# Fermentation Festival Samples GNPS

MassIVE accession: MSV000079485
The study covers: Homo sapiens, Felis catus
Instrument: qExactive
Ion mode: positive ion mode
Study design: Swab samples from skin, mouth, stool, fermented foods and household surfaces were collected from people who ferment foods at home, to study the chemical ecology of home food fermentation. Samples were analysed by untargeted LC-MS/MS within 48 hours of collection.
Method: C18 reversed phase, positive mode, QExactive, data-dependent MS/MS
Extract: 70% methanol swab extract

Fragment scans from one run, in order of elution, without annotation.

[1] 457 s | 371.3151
|m/z|RA|
|:-:|:-:|
|101.060|55|
|111.044|88|
|129.055|100|
|147.065|44|

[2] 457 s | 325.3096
|m/z|RA|
|:-:|:-:|
|107.086|57|
|109.101|51|
|111.081|50|
|111.117|41|
|113.096|7|
|115.076|40|
|121.101|55|
|123.117|30|
|125.096|66|
|125.132|8|
|129.091|33|
|135.117|72|
|137.132|5|
|139.112|73|
|143.106|7|
|149.132|100|
|151.148|5|
|153.127|62|
|163.148|80|
|167.143|35|
|177.164|55|
|181.158|34|
|191.180|22|
|195.174|21|
|205.194|24|
|209.190|7|
|216.226|5|
|219.210|18|
|233.227|18|
|236.749|5|
|237.221|10|
|251.237|5|
|284.295|7|
|289.289|10|
|307.189|11|
|307.299|10|

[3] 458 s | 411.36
|m/z|RA|
|:-:|:-:|
|107.086|8|
|109.101|18|
|111.117|3|
|119.086|2|
|121.102|8|
|123.118|3|
|132.957|2|
|133.101|3|
|135.117|8|
|137.133|2|
|147.117|3|
|149.133|8|
|157.101|8|
|159.117|4|
|161.096|3|
|161.132|3|
|163.112|2|
|163.149|5|
|173.133|4|
|175.112|3|
|185.133|3|
|187.148|3|
|191.179|4|
|239.181|3|
|243.175|3|
|253.195|2|
|275.274|3|
|320.965|2|
|354.836|2|
|393.353|12|
|411.363|100|

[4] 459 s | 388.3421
|m/z|RA|
|:-:|:-:|
|101.060|32|
|111.044|64|
|129.055|100|
|147.065|50|

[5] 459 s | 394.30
|m/z|RA|
|:-:|:-:|
|149.023|11|
|150.026|12|
|151.028|11|
|152.031|3|
|170.011|1|
|172.027|1|
|174.005|2|
|188.022|2|
|195.069|1|
|278.190|1|
|281.172|2|
|282.176|8|
|394.300|100|

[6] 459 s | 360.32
|m/z|RA|
|:-:|:-:|
|105.034|19|
|163.075|39|
|177.007|7|
|194.192|5|
|360.323|100|

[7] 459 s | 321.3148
|m/z|RA|
|:-:|:-:|
|107.086|14|
|109.101|67|
|111.081|9|
|111.117|37|
|112.964|2|
|113.097|2|
|121.101|37|
|123.117|29|
|125.096|2|
|125.132|12|
|127.112|3|
|135.117|39|
|137.132|15|
|141.127|3|
|149.132|25|
|151.148|4|
|163.148|13|
|168.800|2|
|177.164|8|
|191.178|2|
|205.196|2|
|247.242|3|
|261.258|3|
|274.851|2|
|303.305|56|
|321.315|100|

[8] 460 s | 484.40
|m/z|RA|
|:-:|:-:|
|101.060|48|
|105.070|17|
|107.086|3|
|109.101|2|
|111.081|2|
|113.060|53|
|119.049|3|
|119.086|10|
|125.060|7|
|129.055|28|
|133.101|63|
|137.096|3|
|147.117|32|
|149.097|2|
|151.111|17|
|157.101|21|
|165.127|19|
|175.112|81|
|193.122|100|
|211.133|48|
|447.347|3|

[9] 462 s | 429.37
|m/z|RA|
|:-:|:-:|
|105.070|8|
|107.085|7|
|109.101|18|
|111.117|8|
|119.086|9|
|121.102|8|
|123.117|10|
|133.101|7|
|135.117|8|
|145.101|10|
|147.116|13|
|149.132|11|
|157.101|33|
|159.117|20|
|161.132|10|
|171.117|10|
|173.133|11|
|175.112|17|
|177.127|9|
|183.117|7|
|185.133|8|
|187.148|7|
|197.132|16|
|199.148|17|
|211.148|27|
|213.163|11|
|215.143|4|
|217.159|9|
|225.165|13|
|229.159|17|
|239.179|12|
|253.195|23|
|271.205|9|
|393.351|100|
|411.362|89|
|429.371|23|

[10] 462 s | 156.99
|m/z|RA|
|:-:|:-:|
|115.964|100|
|133.975|18|

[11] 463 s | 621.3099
|m/z|RA|
|:-:|:-:|
|143.085|4|
|147.117|6|
|159.081|9|
|175.016|5|
|193.041|4|
|197.132|3|
|205.041|3|
|213.163|6|
|215.143|18|
|223.052|100|
|239.046|2|
|241.062|16|
|241.195|2|
|243.174|5|
|244.997|3|
|271.205|26|
|279.114|50|
|297.125|10|
|321.029|3|
|335.177|9|
|377.090|4|
|397.060|22|
|433.153|12|
|453.122|66|
|509.185|60|
|621.309|12|

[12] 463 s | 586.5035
|m/z|RA|
|:-:|:-:|
|105.070|8|
|107.086|12|
|109.101|25|
|111.081|7|
|111.118|6|
|119.086|6|
|121.101|5|
|123.117|9|
|125.096|21|
|133.101|9|
|135.117|8|
|143.094|6|
|147.116|21|
|149.132|11|
|151.112|11|
|161.132|11|
|165.128|10|
|171.102|6|
|177.128|12|
|189.112|32|
|190.076|7|
|239.237|8|
|241.194|7|
|249.220|7|
|254.840|6|
|259.204|12|
|277.216|100|
|295.227|36|
|343.294|6|
